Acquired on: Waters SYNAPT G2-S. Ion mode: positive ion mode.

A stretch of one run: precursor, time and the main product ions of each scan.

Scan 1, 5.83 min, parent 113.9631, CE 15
strong (>30%): 95.8428 102.6836

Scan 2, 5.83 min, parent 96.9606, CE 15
strong (>30%): 59.2329 61.7546 66.8608 68.8969 72.1923 87.7134 92.1120

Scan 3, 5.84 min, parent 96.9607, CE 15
strong (>30%): 51.4714 62.3509 68.4620 72.8207 73.8514 74.5694 83.8175 84.2119 84.3393

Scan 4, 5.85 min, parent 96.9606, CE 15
strong (>30%): 52.7678 57.7391 67.7106 82.1017 85.4789
medium (5-30%): 66.4812 85.5092

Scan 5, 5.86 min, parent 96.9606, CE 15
strong (>30%): 89.8859

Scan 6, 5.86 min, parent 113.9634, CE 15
strong (>30%): 72.9393

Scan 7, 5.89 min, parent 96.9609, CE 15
strong (>30%): 56.4956 63.4944 76.5139 79.6399 89.9444 91.1204

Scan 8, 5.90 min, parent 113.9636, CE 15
strong (>30%): 109.6018

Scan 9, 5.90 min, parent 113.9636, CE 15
strong (>30%): 101.5107

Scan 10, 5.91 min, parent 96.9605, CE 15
strong (>30%): 51.7052 53.0183 62.4573 66.9788 72.3298 74.3889 75.1573 76.3546 89.4773 92.3113

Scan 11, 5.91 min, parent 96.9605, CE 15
strong (>30%): 90.9128

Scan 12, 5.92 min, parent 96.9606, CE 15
strong (>30%): 60.4835 64.8930 76.5555 83.2470 85.7684 93.2468
medium (5-30%): 59.8306
